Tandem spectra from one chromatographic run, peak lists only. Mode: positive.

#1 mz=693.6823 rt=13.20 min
381.3792 4
381.3928 29
383.4030 5
411.4130 4
411.4460 6
445.4362 8
648.6481 15
675.6677 100
693.6808 18

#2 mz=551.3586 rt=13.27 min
105.0719 1
121.0647 1
133.0665 3
136.1172 2
142.9370 4
147.0744 3
163.0747 5
170.0959 1
186.0892 1
288.1958 2
551.3652 100

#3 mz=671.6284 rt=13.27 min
119.0497 3
133.0661 3
161.0566 4
163.0746 8
372.3296 12
384.3266 14
385.3297 4
387.3513 19
388.3355 6
388.3563 10
401.3620 3
653.6069 15
654.6169 4
671.6368 100

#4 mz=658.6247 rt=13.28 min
105.0668 9
131.0907 7
358.3178 70
359.3089 9
359.3437 9
375.3349 24
376.3404 21
384.3249 20
386.3414 58
402.3601 9
403.3622 25
640.5751 100
641.5961 79
641.6396 8

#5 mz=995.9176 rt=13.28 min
384.3286 16
401.3496 30
414.3784 19
667.6292 26
695.6081 24
695.6529 100
695.6891 9
723.6274 12
977.9451 7
989.8184 7
989.8474 21
989.8813 16
989.9100 7
995.9325 65

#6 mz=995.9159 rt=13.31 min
384.3244 14
401.3588 13
414.3750 15
431.3846 4
431.4037 9
667.6089 3
695.6406 100
696.6530 3
977.9133 7
995.9031 81

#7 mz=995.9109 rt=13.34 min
384.3274 11
401.3523 19
414.3672 16
414.3865 4
431.4011 13
695.6418 100
977.8854 13
977.9269 8
995.9062 71

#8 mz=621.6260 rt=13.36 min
100.1138 10
309.3262 8
310.3010 11
337.3618 6
338.3403 9
355.3507 9
355.3695 31
366.3661 16
383.3926 18
395.1921 8
438.1124 5
603.4855 10
604.4039 6
621.6235 100

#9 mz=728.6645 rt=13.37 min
383.3954 30
384.3194 13
384.3353 23
386.3421 100
401.3422 24
403.3641 37
429.3905 14
647.6329 61
647.6523 26
665.5792 22
665.6146 57
665.6324 18
669.6113 53
683.6702 55

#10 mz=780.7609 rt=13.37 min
100.1144 5
364.3546 9
381.3795 29
645.6212 70
663.6458 24
681.6502 100
723.5785 18
723.6094 23

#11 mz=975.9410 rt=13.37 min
364.3572 6
645.6100 5
675.6758 69
957.9467 12
975.9269 100
975.9528 18

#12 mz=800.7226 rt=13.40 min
100.1112 5
384.3233 21
401.3542 19
665.5938 100
683.5829 4
683.6050 10
683.6273 14
701.6218 39
800.7310 27

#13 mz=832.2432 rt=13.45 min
221.0799 12
221.0903 12
266.9901 8
281.0525 23
283.0201 6
326.9831 4
341.0236 13
355.0682 82
401.3456 4
415.0325 9
429.0797 10
638.6281 6
665.5698 6
832.2353 100

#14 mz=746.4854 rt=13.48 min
355.2996 4
384.3254 39
401.3514 33
534.4827 4
665.5958 100
669.6151 3
683.6050 22
701.6165 54

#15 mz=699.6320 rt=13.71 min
382.3095 20
384.3244 43
399.3362 15
400.3543 14
401.3501 32
557.2440 7
663.5790 100
663.6265 9
665.5999 15
681.5925 45
681.6326 6
681.6494 13
682.6162 6
699.6256 11

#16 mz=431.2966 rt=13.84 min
60.0797 1
116.9678 8
195.0352 5
196.0322 1
237.0854 7
371.1553 5
371.2438 11
431.2962 100

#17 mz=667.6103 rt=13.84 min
381.3844 7
382.3797 6
383.3939 9
384.3232 16
384.3399 5
384.4029 11
385.4096 10
386.3393 34
401.3606 8
402.3465 7
403.3666 7
622.6246 7
649.6530 100
667.6136 75

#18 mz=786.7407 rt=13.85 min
102.1267 100
122.0962 4
395.1870 7
401.3558 27
405.3584 27
667.6066 9
667.6284 35
669.6281 9
726.6066 9
751.7277 28
786.7293 38

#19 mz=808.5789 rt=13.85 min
548.5368 6
707.6064 5
709.6631 5
723.5933 100
724.6035 3

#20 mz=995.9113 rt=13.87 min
384.3219 26
401.3548 18
646.6577 5
665.5980 100
683.6028 13
695.6508 9
950.9290 4
977.8770 8
995.8987 82

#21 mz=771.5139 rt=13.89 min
102.1274 2
176.9903 2
195.0027 19
353.1303 3
401.3448 2
402.3585 2
577.5114 7
599.5095 7
667.6234 2
682.6209 5
682.7016 3
703.6182 19
703.6550 6
771.5063 100

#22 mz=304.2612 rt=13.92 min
58.0665 14
65.0392 3
91.0548 100
94.0667 7
111.1157 5
212.2365 52
220.1682 13
220.1812 4
262.2205 6
304.2638 11

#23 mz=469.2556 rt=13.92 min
81.0544 1
97.0794 2
101.0613 2
170.1535 3
353.1306 4
409.2110 1
452.3515 2
469.2521 100

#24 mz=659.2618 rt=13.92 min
359.3133 9
360.3159 4
375.3346 4
376.3479 8
387.3400 8
395.1801 5
402.3590 4
404.3752 4
529.2150 3
602.2223 5
641.5861 26
642.5883 16
642.6149 16
659.2595 100

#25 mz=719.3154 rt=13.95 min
384.3285 18
385.3315 26
401.3537 17
402.3546 17
665.6068 3
666.5978 100
684.6072 18
701.6330 4
702.6224 47
719.3135 37

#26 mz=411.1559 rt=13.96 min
217.0088 100

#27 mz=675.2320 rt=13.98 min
358.3090 3
359.3185 8
375.3333 6
376.3503 3
384.3259 9
385.3327 3
385.3490 2
401.3633 2
402.3553 7
640.5422 3
640.5848 38
658.5884 5
658.6074 12
675.2267 100

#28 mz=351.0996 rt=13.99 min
314.9235 23
351.1001 100

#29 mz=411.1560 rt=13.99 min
80.9517 4
99.0924 1
121.0654 3
217.0213 23
217.1004 6
248.2020 5
353.1269 6
353.1402 4
411.1503 100

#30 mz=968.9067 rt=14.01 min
384.3242 16
385.3307 5
386.3407 7
401.3512 15
402.3623 8
403.3660 14
665.5946 8
666.6199 8
667.6142 100
668.6207 7
684.6211 5
950.8939 6
951.8768 59
968.8936 20

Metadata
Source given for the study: unidentified soil organisms
Mass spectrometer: TripleTOF 5600
Material: soil
Method: positive mode, TripleTOF 5600
Project: Nitrogen deposition soil samples
Tags: untargeted soil metabolomics
